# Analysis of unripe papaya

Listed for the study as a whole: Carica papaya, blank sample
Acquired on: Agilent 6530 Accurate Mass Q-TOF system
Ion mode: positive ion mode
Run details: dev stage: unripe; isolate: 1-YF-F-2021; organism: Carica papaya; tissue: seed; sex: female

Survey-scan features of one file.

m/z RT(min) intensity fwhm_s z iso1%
140.955 8.06 1.3e3 7 - -
232.978 8.07 1.3e3 24 - -
130.965 8.09 1.9e3 65 - -
175.975 8.12 1.3e3 35 - -
203.137 8.13 1.9e3 11 - -
111.009 8.14 2.8e3 255 - -
133.066 8.17 1.2e3 38 - -
129.020 8.18 1.2e3 3 - -
153.948 8.22 1.4e3 28 - -
264.132 8.30 2.0e3 15 - -
264.130 8.32 2.3e3 4 - -
129.020 8.32 1.2e3 20 - -
233.147 8.33 1.6e3 10 - -
96.962 8.35 1.3e3 2 - -
182.977 8.37 1.7e3 9 - -
128.951 8.41 1.4e3 47 - -
182.978 8.43 1.8e3 13 - -
128.024 8.43 1.6e3 97 - -
264.134 8.45 1.2e3 1 - -
157.963 8.48 1.2e3 3 - -
175.975 8.48 1.2e3 19 - -
140.954 8.49 1.2e3 7 - -
153.031 8.51 1.5e3 13 - -
232.978 8.54 1.4e3 10 - -
112.006 8.54 2.7e3 294 - -
140.953 8.54 1.5e3 3 - -
223.987 8.56 1.4e3 31 - -
158.001 8.57 1.9e3 12 - -
66.019 8.60 1.3e3 15 - -
348.128 8.65 2.3e3 13 - -
116.052 8.66 1.2e3 2 - -
152.037 8.68 1.5e3 4 - -
133.067 8.70 1.2e3 12 - -
129.022 8.70 1.3e3 6 - -
182.980 8.73 1.7e3 7 - -
153.033 8.73 1.4e3 20 - -
232.980 8.73 1.2e3 12 - -
153.948 8.75 1.5e3 25 - -
182.981 8.77 1.8e3 2 - -
140.956 8.78 1.3e3 6 - -
152.036 8.78 1.4e3 3 - -
175.975 8.78 1.3e3 15 - -
143.000 8.82 2.5e3 17 - -
152.037 8.83 1.5e3 6 - -
247.126 8.83 1.3e3 9 - -
142.959 8.84 1.2e3 3 - -
182.976 8.85 1.6e3 6 - -
185.063 8.86 1.2e3 14 - -
140.954 8.86 1.4e3 8 - -
223.987 8.87 1.3e3 15 - -
130.964 8.87 1.6e3 15 - -
232.978 8.87 1.5e3 12 - -
133.064 8.89 1.6e3 7 - -
158.000 8.89 1.9e3 14 - -
348.123 8.91 1.8e3 4 - -
182.980 8.92 1.3e3 4 - -
143.003 8.93 2.0e3 7 - -
152.045 8.97 1.6e3 4 - -
449.008 8.97 1.6e3 3 - -
491.065 9.00 3.0e3 25 - -
772.993 9.00 1.5e3 18 - -
762.117 9.00 2.5e3 16 - -
330.240 9.00 2.3e3 1 - -
449.006 9.00 1.9e3 16 - -
506.040 9.00 3.0e3 25 - -
859.098 9.01 2.4e3 21 - -
522.015 9.01 1.4e3 23 - -
489.027 9.01 2.7e3 5 - -
117.056 9.01 1.4e3 5 - -
763.113 9.02 2.7e3 14 1 36
474.051 9.02 3.3e3 25 - -
152.048 9.02 2.1e3 19 - -
890.047 9.03 1.5e3 13 1 41
368.054 9.03 1.5e3 10 - -
777.090 9.03 1.4e3 15 - -
231.043 9.03 1.2e3 9 - -
312.088 9.04 3.6e3 22 - -
504.999 9.04 3.2e3 26 - -
463.973 9.04 3.2e3 28 - -
874.074 9.04 2.0e3 18 1 48
145.047 9.04 1.6e3 17 - -
411.057 9.04 1.6e3 15 - -
281.147 9.04 1.2e3 5 - -
475.048 9.06 3.0e3 26 1 25
384.015 9.06 2.4e3 27 - -
450.021 9.06 1.6e3 10 1 31
116.052 9.07 1.2e3 37 - -
860.096 9.08 2.2e3 19 - -
143.001 9.08 1.2e3 1 - -
330.242 9.10 2.4e3 2 - -
133.066 9.10 1.6e3 13 - -
182.980 9.12 1.3e3 12 - -
427.079 9.13 1.3e3 17 - -
352.078 9.13 2.9e3 18 - -
489.027 9.13 2.7e3 22 - -
329.111 9.14 1.4e3 19 - -
492.064 9.15 2.2e3 24 - -
354.061 9.16 1.2e3 4 - -
126.054 9.17 1.3e3 9 - -
368.052 9.18 1.4e3 14 - -
450.016 9.19 1.5e3 2 - -
330.239 9.19 1.8e3 2 - -
449.003 9.19 1.3e3 2 - -
143.005 9.22 1.6e3 8 - -
330.242 9.24 1.7e3 5 - -
182.981 9.25 1.3e3 5 - -
352.079 9.27 2.3e3 14 - -
449.004 9.27 1.4e3 4 - -
158.000 9.29 1.9e3 24 - -
261.143 9.30 1.7e3 4 1 26
182.981 9.32 1.5e3 5 - -
243.131 9.33 1.2e3 10 - -
261.142 9.34 2.7e3 8 - -
332.102 9.34 1.9e3 6 - -
449.003 9.36 1.2e3 4 - -
232.980 9.40 1.4e3 2 - -
168.149 9.40 3.0e3 6 - -
128.954 9.40 1.2e3 1 - -
128.949 9.42 1.3e3 2 - -
152.041 9.44 1.5e3 4 - -
383.011 9.45 1.5e3 1 - -
352.078 9.46 1.3e3 5 - -
368.053 9.46 1.2e3 8 - -
182.980 9.51 1.8e3 4 - -
331.102 9.54 1.4e3 1 - -
152.040 9.55 1.5e3 7 - -
231.168 9.58 1.5e3 11 - -
326.070 9.58 1.3e3 6 - -
140.955 9.59 1.7e3 19 - -
153.033 9.61 1.4e3 20 - -
128.025 9.61 1.2e3 7 - -
128.951 9.65 1.4e3 22 - -
158.002 9.66 1.6e3 2 - -
157.999 9.68 1.9e3 2 - -
133.065 9.69 1.3e3 13 - -
175.976 9.69 1.2e3 2 - -
140.952 9.71 1.3e3 4 - -
134.059 9.73 2.5e3 12 - -
152.037 9.73 1.3e3 7 - -
149.042 9.74 1.2e3 13 - -
232.977 9.75 1.4e3 26 - -
158.000 9.78 1.8e3 17 - -
128.024 9.80 1.5e3 34 - -
129.021 9.80 1.4e3 19 - -
175.976 9.80 1.2e3 7 - -
223.986 9.82 1.3e3 4 - -
130.965 9.84 1.9e3 83 - -
140.957 9.95 1.7e3 2 - -
129.022 9.96 1.3e3 11 - -
153.032 9.97 1.3e3 19 - -
157.998 9.99 1.9e3 1 - -
153.948 9.99 1.6e3 29 - -
133.066 10.01 1.2e3 11 - -
185.062 10.03 1.2e3 6 - -
128.951 10.04 1.3e3 17 - -
182.978 10.06 2.1e3 29 - -
152.036 10.08 1.5e3 18 - -
128.953 10.08 1.2e3 3 - -
129.020 10.16 1.3e3 8 - -
152.035 10.17 1.4e3 4 - -
182.979 10.19 1.8e3 2 - -
158.003 10.19 1.6e3 2 - -
140.953 10.23 1.6e3 17 - -
140.956 10.27 1.6e3 3 - -
149.043 10.31 1.3e3 38 - -
128.953 10.33 1.2e3 2 - -
152.035 10.34 1.4e3 10 - -
128.951 10.35 1.6e3 26 - -
153.031 10.39 1.3e3 15 - -
96.961 10.42 1.9e3 88 - -
223.987 10.43 1.5e3 20 - -
182.975 10.43 1.6e3 8 - -
158.000 10.44 1.9e3 26 - -
140.956 10.45 1.5e3 20 - -
152.034 10.46 1.3e3 2 - -
182.978 10.46 2.1e3 5 - -
175.975 10.51 1.4e3 17 - -
129.020 10.53 1.3e3 23 - -
152.035 10.54 1.4e3 9 - -
153.032 10.58 1.3e3 15 - -
223.987 10.61 1.4e3 11 - -
128.024 10.61 1.5e3 21 - -
122.961 10.63 1.5e3 2 - -
182.979 10.67 1.9e3 8 - -
185.066 10.67 1.2e3 4 - -
130.966 10.70 1.7e3 8 - -
129.021 10.71 1.3e3 6 - -
153.034 10.71 1.4e3 2 - -
116.053 10.71 1.3e3 24 - -
223.988 10.71 1.2e3 7 - -
152.036 10.72 1.5e3 6 - -
185.064 10.73 1.3e3 3 - -
175.977 10.74 1.4e3 8 - -
169.052 10.74 1.2e3 6 - -
140.954 10.75 1.4e3 1 - -
122.963 10.75 1.3e3 2 - -
152.038 10.75 1.5e3 2 - -
128.953 10.77 1.5e3 5 - -
158.002 10.78 1.8e3 13 - -
182.978 10.78 2.2e3 2 - -
133.066 10.80 1.4e3 16 - -
182.976 10.83 1.6e3 4 - -
182.981 10.83 1.8e3 3 - -
140.953 10.83 1.3e3 4 - -
223.989 10.83 1.2e3 2 - -
129.021 10.89 1.5e3 28 - -
175.975 10.90 1.2e3 9 - -
153.948 10.93 1.5e3 12 - -
182.979 10.93 2.0e3 5 - -
182.975 10.97 1.9e3 3 - -
140.954 10.97 1.4e3 5 - -
158.000 11.00 2.0e3 14 - -
182.979 11.00 2.0e3 2 - -
142.960 11.00 1.2e3 6 - -
152.035 11.01 1.7e3 18 - -
175.975 11.05 1.2e3 13 - -
151.948 11.06 2.6e3 152 1 20
169.051 11.09 1.3e3 8 - -
158.001 11.10 1.7e3 4 - -
149.951 11.10 3.8e3 267 - -
182.977 11.12 2.0e3 12 - -
152.038 11.14 1.3e3 2 - -
153.948 11.14 1.6e3 19 - -
143.958 11.15 1.3e3 2 - -
153.031 11.16 1.4e3 26 - -
128.026 11.18 1.3e3 2 - -
158.000 11.20 1.9e3 8 - -
142.999 11.21 2.9e3 36 - -
112.006 11.22 3.1e3 221 - -
182.980 11.26 1.8e3 2 - -
182.975 11.29 1.5e3 2 - -
153.032 11.29 1.6e3 11 - -
128.025 11.30 1.4e3 5 - -
175.974 11.30 1.3e3 16 - -
116.052 11.31 1.2e3 32 - -
152.036 11.34 1.6e3 22 - -
128.024 11.35 1.7e3 49 - -
223.985 11.37 1.2e3 3 - -
68.982 11.37 1.6e3 20 - -
96.961 11.39 1.9e3 100 - -
153.948 11.40 1.7e3 16 - -
182.976 11.41 2.0e3 3 - -
182.979 11.42 2.2e3 14 - -
140.955 11.43 1.5e3 28 - -
116.051 11.43 1.5e3 23 - -
129.021 11.50 1.4e3 14 - -
139.961 11.51 1.2e3 2 - -
182.977 11.52 2.2e3 14 - -
129.023 11.54 1.2e3 2 - -
176.926 11.54 1.3e3 3 - -
128.951 11.55 1.5e3 60 - -
140.954 11.55 1.6e3 15 - -
158.000 11.62 2.0e3 37 - -
128.024 11.64 1.5e3 16 - -
185.063 11.65 1.4e3 24 - -
152.038 11.67 1.7e3 3 - -
232.977 11.68 1.6e3 18 - -
153.032 11.70 1.5e3 29 - -
130.965 11.71 1.9e3 70 - -
152.036 11.72 1.4e3 8 - -
128.024 11.76 1.6e3 2 - -
140.956 11.78 1.3e3 3 - -
182.980 11.82 1.7e3 9 - -
154.965 11.82 1.3e3 24 - -
232.979 11.84 1.8e3 9 - -
129.023 11.84 1.3e3 1 - -
128.024 11.87 1.9e3 4 - -
185.066 11.88 1.2e3 7 - -
140.955 11.88 1.5e3 4 - -
128.953 11.88 1.2e3 7 - -
129.020 11.90 1.4e3 8 - -
116.052 11.94 2.0e3 18 - -
153.031 11.94 1.3e3 15 - -
152.036 11.95 1.6e3 15 - -
111.009 11.96 3.0e3 239 - -
128.024 11.96 1.7e3 35 - -
232.981 11.97 1.8e3 4 - -
182.978 11.98 2.1e3 10 - -
140.954 12.00 1.8e3 27 - -
175.974 12.01 1.4e3 13 - -
122.963 12.03 2.1e3 26 - -
158.001 12.03 1.6e3 7 - -
186.957 12.04 1.4e3 14 - -
151.948 12.05 2.2e3 65 - -
158.000 12.10 1.7e3 9 - -
152.035 12.13 1.7e3 7 - -
182.976 12.15 2.0e3 5 - -
176.928 12.16 1.2e3 32 - -
66.019 12.17 1.4e3 12 - -
185.063 12.21 1.4e3 10 - -
169.050 12.23 1.3e3 9 - -
182.977 12.24 1.7e3 4 - -
149.043 12.25 2.5e3 67 - -
158.000 12.27 1.5e3 7 - -
182.975 12.29 1.5e3 1 - -
152.037 12.30 1.2e3 1 - -
130.965 12.32 1.3e3 2 - -
182.979 12.35 1.9e3 8 - -
182.974 12.37 1.9e3 2 - -
140.953 12.37 1.7e3 11 - -
129.020 12.38 1.5e3 7 - -
153.948 12.39 1.6e3 29 - -
128.950 12.39 1.4e3 22 - -
232.977 12.40 1.9e3 27 - -
154.965 12.40 1.2e3 7 - -
153.031 12.42 1.2e3 5 - -
182.976 12.43 1.6e3 12 - -
130.964 12.44 1.7e3 18 - -
153.947 12.46 1.4e3 3 - -
223.986 12.48 1.6e3 10 - -
133.066 12.49 1.6e3 76 - -
231.169 12.52 1.5e3 2 - -
129.021 12.54 1.2e3 4 - -
142.999 12.55 2.8e3 107 - -
153.949 12.56 1.4e3 8 - -
152.035 12.58 2.0e3 25 - -
140.955 12.60 1.6e3 5 - -
231.168 12.61 2.6e3 9 - -
158.000 12.63 1.5e3 12 - -
182.974 12.64 1.8e3 2 - -
129.020 12.64 1.2e3 3 - -
175.974 12.64 1.3e3 19 - -
223.987 12.67 1.5e3 16 - -
153.947 12.68 1.5e3 16 - -
157.998 12.68 1.3e3 5 - -
232.978 12.72 1.6e3 7 - -
128.951 12.73 1.2e3 14 - -
140.952 12.79 1.5e3 4 - -
153.032 12.81 1.3e3 10 - -
232.978 12.83 1.6e3 21 - -
140.956 12.84 1.3e3 1 - -
129.021 12.85 1.3e3 7 - -
130.964 12.86 1.7e3 32 - -
384.248 12.86 1.3e3 3 - -
152.036 12.89 1.4e3 14 - -
140.954 12.90 1.4e3 9 - -
182.977 12.91 1.8e3 12 - -
122.963 12.93 2.0e3 51 - -
182.975 12.97 1.4e3 4 - -
158.000 13.00 1.7e3 12 - -
182.973 13.00 1.2e3 1 - -
367.146 13.03 1.9e3 13 - -
182.976 13.05 1.5e3 3 - -
152.037 13.05 1.2e3 5 - -
133.065 13.05 1.3e3 7 - -
367.149 13.06 1.5e3 7 - -
182.971 13.06 1.4e3 2 - -
128.023 13.07 1.6e3 11 - -
367.145 13.10 1.6e3 3 - -
182.975 13.12 1.5e3 3 - -
230.171 13.14 1.2e3 2 - -
223.987 13.16 1.5e3 21 - -
232.977 13.18 1.5e3 7 - -
182.975 13.23 1.4e3 3 - -
140.953 13.28 1.6e3 16 - -
114.090 13.31 3.4e3 9 - -
128.950 13.32 1.2e3 26 - -
158.001 13.33 2.4e3 25 - -
182.977 13.34 1.4e3 1 - -
140.953 13.34 1.5e3 9 - -
130.964 13.35 1.5e3 17 - -
152.036 13.37 1.3e3 10 - -
229.154 13.38 1.5e3 8 - -
182.975 13.41 1.4e3 6 - -
384.245 13.48 1.9e3 8 1 24
130.964 13.49 1.6e3 19 - -
182.976 13.51 1.4e3 10 - -
192.063 13.53 1.4e3 7 - -
149.044 13.54 1.2e3 17 - -
143.006 13.55 2.2e3 1 - -
229.152 13.56 1.8e3 12 - -
384.080 13.56 1.7e3 8 - -
135.099 13.56 1.5e3 17 - -
391.202 13.56 1.4e3 7 - -
399.056 13.57 1.9e3 9 - -
346.148 13.57 1.4e3 3 - -
415.028 13.57 1.2e3 2 - -
143.009 13.58 2.2e3 3 - -
338.088 13.58 1.7e3 6 - -
419.243 13.58 1.6e3 6 - -
106.064 13.58 1.3e3 6 - -
489.119 13.59 1.8e3 6 - -
206.050 13.59 1.4e3 7 - -
189.554 13.59 3.2e3 7 - -
148.073 13.59 1.8e3 8 - -
651.177 13.59 2.8e3 5 1 42
85.028 13.59 1.9e3 7 - -
160.035 13.59 1.4e3 5 - -
152.034 13.59 1.2e3 9 - -
393.220 13.59 1.2e3 4 - -
140.952 13.59 1.2e3 2 - -
279.083 13.60 1.9e3 7 - -
369.022 13.60 1.6e3 6 - -
190.055 13.60 1.3e3 8 - -
180.084 13.61 1.6e3 2 - -
198.562 13.61 1.3e3 6 - -
198.061 13.61 3.1e3 8 - -
334.135 13.62 2.8e3 7 - -
170.043 13.62 1.8e3 8 - -
136.058 13.62 1.2e3 2 - -
